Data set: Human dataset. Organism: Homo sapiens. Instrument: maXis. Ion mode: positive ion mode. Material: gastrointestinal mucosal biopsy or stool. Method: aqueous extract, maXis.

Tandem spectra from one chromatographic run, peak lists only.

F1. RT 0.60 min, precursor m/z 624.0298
622.0286 100 | 540.0046 11 | 477.9864 4 | 558.0145 4 | 475.9920 3
455.9861 3 | 393.9693 3 | 624.0311 2 | 413.9755 2 | 415.9709 2

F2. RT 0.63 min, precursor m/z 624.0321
622.0289 100 | 540.0045 12 | 477.9875 4 | 558.0139 3 | 393.9691 3
475.9921 2 | 624.0314 2 | 455.9856 2

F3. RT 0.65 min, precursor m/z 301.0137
186.0887 100 | 221.0579 55 | 185.0816 50 | 108.0671 23 | 204.0311 21
107.0605 14 | 223.0554 14 | 222.0604 13 | 169.0634 12 | 219.0408 12
187.0935 8 | 206.0290 6 | 170.0687 6 | 159.0764 4 | 184.0719 4
109.0708 3 | 157.0750 3 | 133.0706 3

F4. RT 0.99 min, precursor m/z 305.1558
305.1552 100 | 205.0976 13 | 186.0887 13 | 110.0706 13 | 100.0205 11
236.0680 11 | 221.0555 11 | 104.0521 10 | 126.9998 10 | 110.9786 10
212.0474 10 | 247.1313 10 | 130.0918 9 | 141.9588 9 | 160.0725 9
131.0480 9 | 232.8717 9 | 140.0187 8

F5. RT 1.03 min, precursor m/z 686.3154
686.3134 100 | 398.2372 89 | 261.1266 87 | 540.0020 42 | 244.1652 38
622.0278 36 | 399.2379 34 | 301.1823 33 | 136.0596 20 | 443.7634 17
623.0345 17 | 602.0252 16 | 352.9374 15 | 244.1158 15 | 348.0699 15
566.1918 15 | 624.0196 15 | 619.7665 15

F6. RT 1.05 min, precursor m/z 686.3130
261.1259 100 | 398.2389 88 | 686.3146 68 | 622.0276 37 | 136.0608 37
244.1644 31 | 540.0099 27 | 623.0250 20 | 648.9926 19 | 348.0731 16
301.1838 16 | 393.9821 15 | 399.2499 15 | 413.9728 14 | 262.1272 14
602.0178 13 | 358.3541 13 | 152.0538 13

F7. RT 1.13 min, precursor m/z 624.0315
622.0290 100 | 540.0043 12 | 477.9875 4 | 558.0155 4 | 455.9853 3
393.9685 3 | 475.9916 2

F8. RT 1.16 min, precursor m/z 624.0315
622.0287 100 | 540.0041 11 | 477.9865 4 | 558.0140 4 | 475.9920 3
393.9689 3 | 455.9859 2

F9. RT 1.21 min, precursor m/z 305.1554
305.1560 100 | 110.0716 19 | 146.0606 17 | 129.1051 14 | 173.1274 14
187.1416 14 | 215.1342 13 | 154.0498 13 | 173.8673 13 | 285.1648 12
130.0531 12 | 47.9396 12 | 167.0793 12 | 195.0467 12 | 195.1022 12
131.0866 11 | 149.0191 11 | 163.1104 11

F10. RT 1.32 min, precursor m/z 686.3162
398.2385 100 | 686.3110 70 | 261.1272 45 | 622.0255 44 | 244.1667 30
399.2385 28 | 301.1848 24 | 602.0190 24 | 129.1037 23 | 262.1310 22
159.0578 20 | 152.0573 19 | 348.0712 15 | 517.9973 15 | 623.0197 14
136.0615 14 | 185.0888 14 | 513.2668 13

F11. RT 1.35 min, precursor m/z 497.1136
136.0593 100 | 152.0576 35 | 97.0316 18 | 348.0716 18 | 157.1044 15
386.0124 14 | 135.0302 14 | 293.0960 14 | 419.1373 14 | 259.1068 12
306.0453 11 | 335.1237 11 | 136.1043 10 | 197.8523 10 | 112.0543 10
232.0882 10 | 130.0532 9 | 330.0631 9

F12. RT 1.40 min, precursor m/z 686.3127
398.2360 100 | 686.3084 45 | 244.1662 41 | 622.0286 39 | 540.0078 30
301.1832 29 | 261.1222 25 | 623.0305 19 | 399.2387 18 | 226.1562 18
602.0201 16 | 147.1140 15 | 348.0670 14 | 262.1310 14 | 155.0802 13
185.0889 13 | 129.1028 12 | 515.9500 12

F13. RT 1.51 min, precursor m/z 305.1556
305.1548 100 | 286.1257 13 | 287.1555 12 | 166.9843 12 | 170.0316 11
187.0058 11 | 130.0894 11 | 264.9077 11 | 154.9814 10 | 148.0453 10
137.1242 10 | 140.9870 10 | 211.9113 10 | 286.0383 10 | 115.9499 9
176.0454 9 | 303.0632 9 | 185.0583 9

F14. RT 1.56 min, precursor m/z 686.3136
398.2372 100 | 622.0291 62 | 244.1629 60 | 602.0124 45 | 147.1135 38
686.3142 38 | 301.1851 32 | 399.2408 25 | 226.1526 25 | 245.1670 22
152.0506 20 | 519.9990 18 | 455.9781 17 | 146.0616 16 | 540.0036 16
621.3061 14 | 667.0052 13 | 554.4708 13

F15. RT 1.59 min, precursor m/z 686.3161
398.2390 100 | 686.3109 68 | 301.1851 65 | 244.1668 49 | 622.0282 45
540.0047 32 | 152.0591 32 | 261.1254 31 | 602.0097 31 | 302.1907 28
399.2418 25 | 226.1581 24 | 226.0821 18 | 255.0782 17 | 101.0709 16
517.5905 16 | 397.9455 16 | 677.9397 15

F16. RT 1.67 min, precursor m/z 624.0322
622.0284 100 | 540.0043 10 | 477.9881 4 | 558.0144 4 | 393.9686 3
475.9918 3 | 455.9857 3 | 624.0328 2

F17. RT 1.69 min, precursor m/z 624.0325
622.0288 100 | 540.0049 12 | 477.9875 5 | 558.0142 4 | 393.9696 3
475.9927 2 | 455.9856 2 | 624.0313 2

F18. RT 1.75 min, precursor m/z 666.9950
622.0251 100 | 623.0312 15 | 393.9695 11 | 540.0033 7 | 624.0366 6
622.1240 5 | 561.4717 5 | 263.9349 4 | 376.9676 4 | 227.9629 4
455.9869 4 | 477.9846 4 | 475.9846 4 | 352.0267 4 | 504.9340 4
590.5417 4 | 621.4995 3 | 223.1091 3

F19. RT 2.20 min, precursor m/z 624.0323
622.0285 100 | 540.0045 12 | 477.9875 4 | 558.0150 4 | 475.9914 3
455.9851 3 | 393.9686 2

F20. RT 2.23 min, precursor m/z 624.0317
622.0291 100 | 540.0048 11 | 477.9883 5 | 558.0150 4 | 475.9917 3
393.9692 3 | 455.9859 3 | 624.0317 2

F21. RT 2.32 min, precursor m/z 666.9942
622.0267 100 | 623.0311 20 | 540.0042 13 | 624.0383 9 | 475.9802 7
602.0185 7 | 136.0603 7 | 393.9654 6 | 622.1111 5 | 152.0543 5
558.0140 5 | 356.1489 5 | 211.1251 5 | 390.7223 5 | 273.1006 4
284.1121 4 | 604.1400 4 | 562.2731 4

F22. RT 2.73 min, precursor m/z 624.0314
622.0291 100 | 540.0044 11 | 477.9880 4 | 558.0147 4 | 393.9694 3
475.9927 3 | 455.9857 2 | 624.0314 2 | 415.9705 2

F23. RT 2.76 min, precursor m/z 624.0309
622.0288 100 | 540.0045 11 | 477.9879 6 | 558.0147 4 | 393.9694 3
475.9929 3 | 455.9861 2 | 415.9709 2 | 624.0330 2 | 413.9762 2

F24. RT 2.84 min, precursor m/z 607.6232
217.0790 100 | 240.1336 73 | 129.1017 68 | 230.1090 56 | 185.0871 53
239.1472 47 | 199.0694 47 | 110.0710 45 | 362.2007 42 | 216.0967 39
171.0764 38 | 245.0751 37 | 189.0866 36 | 126.0538 33 | 173.1257 33
101.0708 33 | 329.1758 29 | 242.1465 27

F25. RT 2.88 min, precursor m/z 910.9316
910.9333 100 | 129.1011 57 | 362.2002 40 | 240.1368 35 | 902.9146 30
217.0775 24 | 230.1142 23 | 110.0701 20 | 858.3996 19 | 239.1517 18
850.4070 18 | 358.2050 17 | 804.6378 16 | 369.6821 16 | 527.1995 15
622.0239 14 | 849.4169 14 | 470.7127 14

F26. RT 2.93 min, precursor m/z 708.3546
110.0706 100 | 156.0762 53 | 129.1010 41 | 127.0878 33 | 292.1362 30
622.0203 30 | 589.2374 28 | 195.0887 26 | 167.1242 25 | 530.2686 25
185.0892 25 | 384.1900 25 | 217.0775 24 | 544.2520 24 | 229.1189 23
480.2381 23 | 146.0625 22 | 271.1704 22

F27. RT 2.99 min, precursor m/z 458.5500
209.1019 100 | 136.0747 46 | 110.0689 37 | 192.0749 27 | 175.1175 27
157.1324 25 | 280.1363 24 | 269.1228 23 | 215.1485 22 | 181.1076 22
201.1243 19 | 341.1807 18 | 304.1627 18 | 210.1068 18 | 201.0875 17
169.0956 17 | 417.2394 17 | 129.1015 16

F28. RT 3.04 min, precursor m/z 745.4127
745.4172 100 | 110.0693 38 | 225.1249 20 | 399.2346 18 | 705.9840 16
152.0551 15 | 349.1609 14 | 622.0173 14 | 734.3405 13 | 167.0907 13
102.0545 12 | 248.1238 12 | 201.1287 12 | 738.3709 12 | 321.8879 11
449.2110 11 | 212.1024 11 | 459.8861 11

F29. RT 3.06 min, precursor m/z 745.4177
745.4175 100 | 110.0703 25 | 253.1651 15 | 152.0564 11 | 195.1067 9
399.2308 9 | 129.0984 8 | 727.3893 8 | 457.1195 8 | 539.8667 8
468.2560 8 | 503.2318 7 | 136.0764 7 | 400.2328 7 | 599.4001 7
248.1225 7 | 447.1976 7 | 138.0592 7

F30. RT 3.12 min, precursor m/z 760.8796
413.1668 100 | 342.1263 70 | 695.9771 48 | 360.1387 46 | 240.1317 40
431.1742 36 | 677.9694 31 | 612.3361 28 | 110.0699 28 | 444.2428 27
241.0782 26 | 479.2612 24 | 721.9543 23 | 613.3381 22 | 195.1095 20
156.0789 19 | 259.0932 19 | 414.1674 19

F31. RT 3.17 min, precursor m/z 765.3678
110.0709 100 | 765.3675 83 | 209.1015 66 | 337.1962 64 | 175.1192 52
365.1929 48 | 436.2285 45 | 181.1066 41 | 651.8066 41 | 408.2332 39
266.1213 21 | 745.3765 19 | 338.1972 19 | 488.2840 18 | 652.3075 18
366.1924 16 | 249.1309 16 | 238.1283 13

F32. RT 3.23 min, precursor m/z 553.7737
129.1034 100 | 115.0847 31 | 143.1209 28 | 185.0900 26 | 201.0867 25
195.1136 25 | 105.0644 23 | 102.0571 22 | 269.1241 21 | 250.0997 21
147.1153 21 | 141.1052 20 | 311.1688 20 | 187.1044 19 | 191.0792 19
348.1294 19 | 214.0756 18 | 335.1786 17

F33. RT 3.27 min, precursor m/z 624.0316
622.0291 100 | 540.0043 11 | 477.9875 5 | 558.0138 4 | 455.9855 3
393.9691 3 | 475.9924 3 | 624.0306 2

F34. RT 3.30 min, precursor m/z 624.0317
622.0286 100 | 540.0040 12 | 558.0139 4 | 477.9881 4 | 393.9683 3
624.0323 2 | 475.9925 2 | 455.9848 2 | 415.9708 2

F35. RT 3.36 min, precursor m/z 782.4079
129.1019 100 | 186.1227 82 | 782.4062 45 | 315.1645 45 | 110.0717 41
226.1140 39 | 257.1625 37 | 286.1342 33 | 372.2202 32 | 316.1711 27
563.2778 27 | 136.0737 27 | 141.1064 25 | 422.2328 24 | 729.3353 24
708.3651 23 | 276.1516 23 | 517.2397 23

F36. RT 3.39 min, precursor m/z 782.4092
186.1251 100 | 563.2761 99 | 782.4102 90 | 315.1661 78 | 493.2744 76
258.1415 71 | 564.2974 67 | 129.1014 64 | 110.0712 64 | 297.1535 59
147.1126 43 | 195.1141 43 | 275.1685 40 | 294.1758 40 | 422.2417 40
277.1178 39 | 434.2234 37 | 501.2636 34

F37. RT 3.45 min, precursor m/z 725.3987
171.1493 100 | 283.1757 85 | 186.1228 74 | 199.1425 72 | 129.1009 70
414.2696 69 | 120.0790 67 | 228.1339 52 | 110.0708 36 | 156.0763 26
155.0805 24 | 187.1249 24 | 200.1425 23 | 260.1979 23 | 430.2437 22
626.3370 22 | 725.3885 21 | 209.0998 21

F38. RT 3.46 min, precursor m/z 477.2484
159.0922 100 | 129.1022 94 | 136.0759 94 | 133.0864 92 | 187.1063 91
304.1636 83 | 120.0784 70 | 143.1186 70 | 226.1175 70 | 177.1123 65
155.0803 60 | 141.1014 56 | 266.1257 56 | 110.0703 52 | 358.9906 52
227.0990 49 | 287.1387 49 | 91.0564 46

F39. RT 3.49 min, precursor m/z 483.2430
481.2599 100 | 120.0799 33 | 129.1015 30 | 186.1221 23 | 283.1752 14
217.0810 14 | 414.2706 13 | 181.0601 12 | 317.2149 10 | 260.1970 9
221.1286 6 | 156.0769 6 | 171.1513 6 | 245.0765 6 | 301.1865 5
285.1658 5 | 268.1388 5 | 204.1318 4

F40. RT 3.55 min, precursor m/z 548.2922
129.1024 100 | 201.1221 94 | 167.1199 39 | 173.1279 35 | 110.0695 35
352.2345 34 | 431.2081 31 | 174.1360 29 | 265.1120 29 | 156.0765 29
171.1508 29 | 102.0531 28 | 251.1511 27 | 187.1455 27 | 359.1602 27
197.1290 26 | 136.0773 26 | 152.0572 26

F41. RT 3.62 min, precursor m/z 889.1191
316.1132 100 | 387.1497 69 | 227.0652 29 | 245.0757 26 | 288.1177 25
317.1162 18 | 388.1546 13 | 889.1220 10 | 258.1084 9 | 286.1013 9
486.2171 7 | 228.0661 7 | 187.0712 7 | 129.1028 7 | 369.1352 6
217.0810 5 | 215.1033 5 | 143.1174 4

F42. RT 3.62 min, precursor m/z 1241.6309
1241.6318 100 | 129.1018 57 | 244.1288 36 | 226.1167 35 | 213.0865 18
337.1527 16 | 355.1581 13 | 227.1256 12 | 619.3097 12 | 830.9150 12
491.2062 12 | 373.1667 11 | 1237.3750 11 | 1215.3615 10 | 1100.6830 10
130.1039 10 | 472.2283 9 | 568.8540 9

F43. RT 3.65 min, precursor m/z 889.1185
316.1127 100 | 387.1514 63 | 245.0753 47 | 227.0663 45 | 354.1823 21
288.1171 20 | 129.1017 20 | 388.1534 19 | 486.2158 17 | 110.0697 17
355.1181 16 | 317.1196 16 | 159.0774 15 | 258.1104 15 | 415.2116 13
272.1233 13 | 240.1388 12 | 230.1184 12

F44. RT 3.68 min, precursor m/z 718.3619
129.1019 100 | 136.0739 74 | 147.0761 62 | 310.1368 43 | 183.1483 35
213.0871 34 | 422.2384 33 | 226.1163 28 | 301.1495 26 | 207.1091 26
110.0693 25 | 244.1333 25 | 120.0816 24 | 169.0941 24 | 209.0860 24
217.0825 23 | 102.0551 21 | 227.0621 21

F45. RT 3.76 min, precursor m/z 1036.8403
316.1134 100 | 387.1498 83 | 288.1161 21 | 129.1019 20 | 227.0647 17
388.1494 15 | 1036.8483 14 | 187.0718 12 | 333.1439 11 | 486.2180 11
133.0618 10 | 262.1043 8 | 289.1155 8 | 246.0807 8 | 245.0779 8
304.1169 8 | 244.0899 7 | 286.0967 7

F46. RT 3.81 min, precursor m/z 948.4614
316.1127 100 | 387.1501 58 | 227.0658 33 | 245.0760 25 | 288.1177 22
317.1156 15 | 388.1525 15 | 301.1496 13 | 129.1018 8 | 486.2166 8
258.1082 8 | 143.1163 6 | 217.0808 6 | 298.1013 5 | 169.0963 5
187.0710 5 | 133.0604 5 | 289.1211 5

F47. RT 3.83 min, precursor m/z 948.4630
316.1131 100 | 387.1498 56 | 227.0656 28 | 245.0761 25 | 301.1489 19
288.1181 17 | 388.1534 15 | 317.1158 10 | 486.2172 9 | 258.1089 8
187.0706 8 | 129.1022 7 | 286.1007 7 | 133.0600 6 | 189.0860 5
217.0812 5 | 169.0966 5 | 304.1150 5

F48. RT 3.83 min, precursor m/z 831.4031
242.1487 100 | 316.1106 65 | 387.1495 45 | 313.1855 43 | 831.4056 43
131.1175 37 | 227.0639 36 | 245.0770 32 | 201.0859 32 | 129.1028 31
187.0701 30 | 288.1182 24 | 339.1989 22 | 243.1535 22 | 225.1239 22
159.0746 22 | 293.1107 20 | 317.1155 20

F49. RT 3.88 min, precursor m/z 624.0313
622.0296 100 | 540.0055 11 | 477.9881 5 | 558.0149 5 | 393.9702 3
475.9927 3 | 624.0343 3 | 455.9855 2

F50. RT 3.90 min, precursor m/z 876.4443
876.4450 100 | 227.1064 42 | 570.7759 36 | 129.1027 32 | 155.0832 29
256.1271 29 | 361.1881 28 | 217.0791 28 | 738.3610 27 | 271.1336 27
104.0519 26 | 873.4712 26 | 371.1288 25 | 292.1377 24 | 368.1689 24
623.0295 24 | 290.1855 23 | 101.0731 23

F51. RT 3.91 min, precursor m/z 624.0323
622.0292 100 | 540.0045 11 | 477.9874 5 | 558.0146 4 | 393.9697 3
475.9923 2 | 624.0319 2

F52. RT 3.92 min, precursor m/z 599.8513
129.1026 100 | 185.0918 68 | 201.1240 61 | 169.1328 55 | 276.1605 44
226.1535 44 | 120.0792 42 | 229.1169 41 | 173.1234 39 | 293.1097 37
202.1259 37 | 143.1152 36 | 110.0712 36 | 189.0839 35 | 102.0532 35
267.1051 35 | 199.1044 34 | 342.1287 32

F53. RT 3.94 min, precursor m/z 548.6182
129.1016 100 | 315.1990 81 | 187.1058 65 | 120.0811 54 | 185.0920 46
201.1217 38 | 173.1243 38 | 213.0851 37 | 136.0706 34 | 186.1238 32
226.1557 31 | 361.2276 29 | 200.1391 29 | 240.1340 28 | 184.1099 28
152.0526 27 | 112.0514 25 | 130.0478 25

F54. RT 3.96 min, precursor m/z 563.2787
159.0761 100 | 187.0696 98 | 110.0710 94 | 370.1677 82 | 209.1022 64
308.1698 55 | 216.0958 42 | 441.2051 38 | 287.1331 38 | 209.1386 38
237.1330 34 | 129.1016 25 | 215.1381 25 | 285.1523 23 | 192.0748 22
181.1082 20 | 300.1549 19 | 315.2011 19

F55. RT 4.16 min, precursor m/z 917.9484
917.9484 100 | 265.1168 85 | 237.1237 77 | 711.8630 69 | 712.3562 38
110.0710 36 | 147.1098 30 | 235.1194 26 | 663.3352 25 | 712.8564 24
785.8953 20 | 166.0589 19 | 207.1260 19 | 238.1234 19 | 129.1058 19
517.2329 19 | 600.2773 17 | 568.2473 17

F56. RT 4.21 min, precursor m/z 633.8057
120.0790 100 | 129.1013 91 | 201.1228 61 | 159.0887 57 | 263.0983 50
175.1178 48 | 110.0707 41 | 258.1394 36 | 260.0848 35 | 157.0921 34
517.3143 32 | 227.1040 32 | 130.1079 30 | 201.0888 29 | 240.1353 29
183.1556 29 | 239.1516 28 | 410.1990 27

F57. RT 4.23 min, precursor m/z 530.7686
129.1018 100 | 226.1553 74 | 187.1080 52 | 215.1028 49 | 136.0747 47
110.0692 43 | 120.0822 39 | 375.2065 37 | 167.0799 35 | 278.1527 35
376.2078 32 | 173.0555 29 | 201.1202 28 | 226.1174 28 | 302.1385 26
102.0525 26 | 145.0574 25 | 228.1042 25

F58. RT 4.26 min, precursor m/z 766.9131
173.1280 100 | 201.1230 54 | 272.1597 33 | 183.1478 27 | 373.2072 20
325.1835 18 | 243.1083 18 | 453.2414 18 | 211.1452 17 | 173.0909 13
199.1078 13 | 355.1955 13 | 436.2193 12 | 275.1715 11 | 101.0691 11
132.0759 11 | 327.2095 10 | 226.0813 10

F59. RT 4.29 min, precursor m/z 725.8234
129.1015 100 | 190.0821 67 | 261.1180 55 | 129.0632 44 | 244.0942 43
173.1296 39 | 136.0737 37 | 110.0708 37 | 187.0697 37 | 341.1119 36
101.0698 32 | 235.1058 32 | 495.2194 31 | 240.1377 30 | 130.1001 28
340.1584 27 | 564.3212 27 | 282.1791 26

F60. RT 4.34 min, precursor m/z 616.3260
173.1261 100 | 129.1032 76 | 120.0794 54 | 201.1210 39 | 226.1192 37
312.1547 33 | 136.0743 32 | 175.1194 29 | 226.1547 29 | 213.0834 28
227.0989 28 | 198.0853 25 | 171.0802 25 | 141.0627 25 | 183.0772 25
187.1066 24 | 270.1405 23 | 326.1425 23

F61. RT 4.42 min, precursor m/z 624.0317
622.0290 100 | 540.0054 12 | 477.9882 5 | 558.0145 4 | 393.9698 3
475.9915 3 | 455.9863 2 | 413.9750 2 | 541.0076 2

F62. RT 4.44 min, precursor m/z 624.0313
622.0286 100 | 540.0054 11 | 477.9878 5 | 558.0138 4 | 475.9937 3
393.9688 3 | 455.9853 3 | 413.9742 2

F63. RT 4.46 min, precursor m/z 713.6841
129.1016 100 | 120.0802 79 | 226.1539 70 | 277.1175 55 | 249.1212 41
426.2278 40 | 320.1259 37 | 159.0784 37 | 229.1192 36 | 213.0892 36
185.0889 34 | 235.1096 33 | 227.0670 33 | 314.0973 31 | 578.8146 30
515.2427 30 | 281.1613 30 | 342.1679 29

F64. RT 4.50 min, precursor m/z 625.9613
623.0303 100 | 624.0320 32 | 622.0267 22 | 541.0042 12 | 540.0053 7
477.9890 6 | 559.0209 5 | 201.1230 4 | 478.9936 4 | 413.9757 4
456.9854 3 | 393.9664 3 | 476.9903 3 | 129.1018 3 | 394.9676 3
542.0142 3 | 185.0925 3 | 155.0785 3

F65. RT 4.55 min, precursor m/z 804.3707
344.1437 100 | 415.1815 83 | 486.2168 58 | 599.3013 40 | 231.0602 35
416.1858 29 | 698.3629 29 | 571.3052 27 | 256.1637 26 | 373.1317 26
129.1016 24 | 600.3037 23 | 696.2732 23 | 438.1862 22 | 487.2208 18
371.1878 18 | 167.0796 17 | 185.1267 16

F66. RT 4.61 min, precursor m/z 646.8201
120.0811 100 | 129.1018 81 | 136.0726 71 | 251.1190 59 | 226.1526 56
110.0725 49 | 644.0096 48 | 207.1124 47 | 173.1261 45 | 217.1269 39
215.1403 39 | 187.1054 38 | 201.1214 36 | 206.0971 36 | 175.1185 36
141.1014 35 | 278.1495 35 | 155.1227 33

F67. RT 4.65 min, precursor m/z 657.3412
129.1004 100 | 226.1538 46 | 230.1118 35 | 201.1207 34 | 152.0559 32
120.0830 30 | 185.0944 29 | 102.0531 28 | 110.0719 27 | 167.0791 26
101.0709 25 | 157.0968 24 | 371.1962 24 | 156.0790 22 | 320.1714 22
159.0882 22 | 129.0629 20 | 655.3093 20

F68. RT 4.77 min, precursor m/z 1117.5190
245.0773 100 | 673.3018 45 | 556.2242 41 | 217.0820 40 | 358.1611 35
316.1483 28 | 445.1938 28 | 892.4034 26 | 279.1006 25 | 557.2294 23
574.2346 23 | 427.1783 22 | 429.2321 20 | 148.0606 17 | 330.1617 17
786.3862 15 | 400.2181 13 | 1022.4562 13

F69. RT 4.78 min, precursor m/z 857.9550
486.2125 100 | 415.1815 89 | 497.2809 86 | 129.1019 84 | 344.1454 75
599.3008 59 | 343.2104 59 | 229.1566 58 | 185.1281 56 | 612.3014 46
769.4349 46 | 458.2316 45 | 258.1059 44 | 487.2202 43 | 416.1813 42
229.1163 42 | 302.1001 42 | 316.1485 42

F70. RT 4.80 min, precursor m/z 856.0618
486.2161 100 | 415.1808 83 | 344.1439 80 | 343.2066 66 | 129.1021 62
256.1654 48 | 185.1301 43 | 458.2310 41 | 231.0612 33 | 599.3000 33
355.2310 33 | 316.1500 33 | 416.1830 32 | 201.1220 29 | 186.1292 28
298.1395 26 | 698.3722 25 | 199.1407 24

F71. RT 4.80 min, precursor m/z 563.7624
237.1222 100 | 235.1180 53 | 285.1314 49 | 136.0743 41 | 120.0806 39
110.0710 39 | 129.1015 38 | 238.1292 34 | 283.1412 26 | 215.0935 25
185.0898 25 | 257.1362 23 | 166.0617 23 | 223.1553 22 | 191.1207 21
185.1279 21 | 382.1818 21 | 400.1631 20

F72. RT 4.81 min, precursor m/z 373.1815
373.1818 100 | 315.1783 43 | 243.9419 23 | 188.9818 19 | 309.8404 17
317.9826 17 | 172.0438 16 | 329.1538 16 | 297.9894 15 | 289.9854 15
146.0592 15 | 240.1413 15 | 239.1505 14 | 291.9448 14 | 309.9398 14
131.0799 14 | 230.9681 14 | 350.0717 14

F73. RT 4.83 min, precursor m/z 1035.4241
501.1845 100 | 572.2158 83 | 388.0962 69 | 643.2531 35 | 473.1884 33
1035.4269 32 | 203.0635 31 | 316.1496 29 | 573.2148 26 | 231.0604 26
372.1736 25 | 644.2551 23 | 227.1007 23 | 129.0993 22 | 441.1630 22
502.1807 22 | 130.0465 22 | 204.0815 19

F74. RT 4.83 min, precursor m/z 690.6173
129.1028 100 | 159.0901 60 | 213.0849 58 | 602.0228 54 | 183.1490 44
136.0757 44 | 215.1647 36 | 130.0537 35 | 572.2230 35 | 226.1501 35
516.2227 35 | 603.3407 33 | 244.1336 32 | 185.1261 32 | 225.1686 31
284.1292 31 | 353.1788 31 | 183.1148 30
